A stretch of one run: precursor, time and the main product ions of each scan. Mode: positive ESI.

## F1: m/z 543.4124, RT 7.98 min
'66.8866': 27, '145.1026': 41, '261.1476': 1000, '262.1494': 196, '291.1567': 39, '319.2184': 43, '332.2462': 25, '434.4367': 26, '479.3703': 54, '540.3914': 30

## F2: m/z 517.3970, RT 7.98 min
'107.9704': 20, '138.1000': 21, '235.1326': 28, '236.1325': 29, '261.1469': 1000, '262.1492': 197, '263.1525': 51, '275.1650': 29, '291.2203': 20, '515.3723': 151

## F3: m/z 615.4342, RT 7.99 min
'263.1277': 216, '331.1434': 586, '333.1723': 1000, '334.1771': 288, '335.1799': 321, '359.1830': 546, '361.2279': 252, '582.4079': 429, '613.4029': 378, '613.4488': 216

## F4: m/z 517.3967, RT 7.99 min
'65.9482': 35, '145.1027': 35, '231.0931': 46, '235.1361': 35, '261.1464': 1000, '262.1481': 195, '263.1558': 63, '275.1588': 37, '515.3709': 178, '515.4359': 36

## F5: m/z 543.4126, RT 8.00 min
'120.1004': 56, '121.1246': 55, '145.1136': 61, '159.1170': 56, '261.1453': 1000, '262.1525': 83, '289.1302': 73, '302.2225': 60, '540.4183': 62, '541.3911': 59

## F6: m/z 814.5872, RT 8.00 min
'226.9539': 605, '244.1600': 487, '261.1989': 487, '300.1966': 487, '683.2957': 529, '769.1915': 521, '810.5762': 757, '811.5233': 588, '811.5861': 513, '812.5420': 1000

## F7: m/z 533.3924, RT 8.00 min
'221.9737': 482, '272.8413': 528, '275.1362': 472, '277.1395': 750, '279.1544': 657, '485.3787': 676, '489.3893': 602, '530.3752': 629, '531.3712': 1000, '531.4050': 935

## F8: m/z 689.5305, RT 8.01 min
'347.1754': 349, '361.2402': 456, '407.2319': 343, '433.2189': 349, '435.2390': 364, '435.2685': 559, '543.6956': 374, '685.5032': 400, '686.4755': 369, '687.4591': 1000

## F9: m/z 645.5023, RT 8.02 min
'151.0738': 515, '261.1412': 531, '333.1650': 646, '347.2185': 654, '387.2144': 769, '391.2392': 569, '417.2239': 585, '417.2511': 523, '643.3879': 508, '643.4570': 1000

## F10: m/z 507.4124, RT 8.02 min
'105.0669': 232, '122.0148': 151, '177.0919': 151, '223.1332': 1000, '224.1344': 244, '225.1491': 139, '234.1259': 156, '249.1193': 188, '249.1527': 188, '505.3888': 299

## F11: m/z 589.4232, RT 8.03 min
'235.1250': 203, '307.1879': 769, '308.1942': 352, '317.1734': 221, '331.1559': 231, '333.1683': 1000, '334.1775': 235, '335.1776': 238, '587.4257': 479, '587.5444': 259

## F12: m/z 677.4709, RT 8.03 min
'227.1280': 433, '365.1921': 326, '421.2191': 490, '467.3854': 498, '503.3253': 347, '505.3497': 522, '507.3594': 298, '673.4770': 355, '674.4799': 416, '675.4774': 1000

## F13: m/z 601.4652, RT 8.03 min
'316.6901': 27, '319.1731': 26, '333.1624': 30, '343.1889': 62, '345.2030': 204, '346.2100': 91, '502.3940': 26, '533.3782': 52, '599.4310': 61, '601.4617': 1000

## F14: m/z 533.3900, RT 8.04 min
'67.0868': 338, '118.0044': 368, '123.1024': 295, '223.1294': 1000, '249.1066': 442, '263.1664': 301, '274.8126': 313, '279.1596': 436, '294.7842': 307, '531.3700': 853

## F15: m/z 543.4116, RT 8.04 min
'119.0891': 45, '184.8867': 57, '249.1131': 46, '261.1463': 1000, '262.1483': 175, '263.1476': 50, '291.1523': 58, '378.2454': 44, '389.6897': 44, '541.4509': 80

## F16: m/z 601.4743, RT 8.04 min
'171.0889': 439, '226.9552': 433, '317.1779': 930, '319.1866': 408, '333.1632': 516, '336.3001': 401, '345.2080': 771, '346.2069': 752, '533.3869': 943, '599.4452': 1000

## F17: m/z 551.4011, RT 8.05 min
'94.0713': 386, '227.1140': 307, '239.1329': 549, '273.1555': 333, '293.2021': 307, '297.1654': 307, '396.2691': 320, '533.3632': 399, '539.9971': 314, '549.4088': 1000

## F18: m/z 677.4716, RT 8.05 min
'211.0957': 190, '365.1983': 192, '417.2196': 368, '418.2240': 162, '489.3488': 196, '490.3633': 214, '519.4031': 165, '674.4640': 264, '675.4815': 704, '677.4670': 1000

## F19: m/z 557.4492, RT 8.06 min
'158.9616': 231, '167.1195': 231, '194.8721': 269, '217.1619': 218, '227.9509': 227, '264.2677': 227, '301.1416': 1000, '303.1558': 429, '305.1839': 223, '537.9289': 218

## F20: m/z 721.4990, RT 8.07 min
'103.9969': 178, '211.0942': 183, '227.1291': 196, '437.2135': 209, '462.2450': 244, '533.3796': 344, '649.4993': 186, '717.4794': 196, '718.4861': 216, '719.5029': 1000

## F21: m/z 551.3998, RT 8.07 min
'128.9511': 589, '170.9693': 689, '193.1189': 578, '239.1271': 889, '292.1612': 589, '313.2661': 622, '517.0076': 578, '549.3877': 1000, '549.4253': 944, '549.8290': 600

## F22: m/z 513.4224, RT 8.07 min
'133.1030': 398, '201.0950': 415, '215.1066': 464, '229.0782': 675, '235.1230': 1000, '235.1649': 390, '241.0163': 398, '261.1541': 480, '483.3495': 423, '511.3575': 520

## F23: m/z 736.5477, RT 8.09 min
'158.9666': 430, '185.0381': 721, '226.9520': 576, '320.2522': 599, '417.2838': 488, '464.3031': 506, '482.3129': 593, '485.2915': 459, '733.4742': 529, '733.5405': 1000

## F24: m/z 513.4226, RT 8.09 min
'162.1314': 434, '204.1095': 451, '235.1300': 647, '259.1301': 721, '261.1448': 631, '375.3002': 484, '431.3302': 516, '451.7703': 451, '510.3416': 434, '511.4030': 1000

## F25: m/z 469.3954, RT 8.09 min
'197.9881': 908, '221.9708': 1000, '265.9773': 797, '297.1688': 852, '321.0831': 815, '333.6650': 833, '335.7169': 852, '356.1724': 833, '440.3466': 982, '462.7840': 815

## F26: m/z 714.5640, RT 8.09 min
'250.2526': 337, '251.2527': 104, '261.1422': 116, '262.2538': 1000, '263.2561': 280, '280.2663': 215, '429.2601': 106, '516.4742': 142, '534.4866': 176, '712.5117': 112

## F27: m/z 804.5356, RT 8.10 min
'207.1002': 142, '226.9537': 147, '504.3128': 133, '519.2954': 179, '633.3827': 147, '736.5293': 1000, '737.5362': 643, '738.5349': 162, '801.5516': 272, '802.5587': 200

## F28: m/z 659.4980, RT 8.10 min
'233.0791': 114, '377.2318': 85, '385.2292': 109, '401.2300': 267, '402.2364': 180, '403.2437': 1000, '404.2491': 281, '405.2241': 81, '405.2585': 98, '657.4592': 330

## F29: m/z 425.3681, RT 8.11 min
'121.1006': 102, '144.0161': 73, '163.1127': 79, '204.1094': 76, '229.1564': 83, '235.1800': 71, '301.2056': 76, '409.3396': 73, '423.3175': 74, '425.3642': 1000

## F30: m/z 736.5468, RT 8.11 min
'193.1160': 447, '233.0730': 589, '391.2472': 393, '469.2877': 399, '477.2869': 375, '485.2412': 375, '485.2808': 411, '733.5024': 1000, '733.5203': 732, '734.5188': 607

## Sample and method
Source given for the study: LapTop
Instrument: maXis
Study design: 47 runs from 96-well plate positions, measured on a maXis instrument.
Study: LapTop v2
Repository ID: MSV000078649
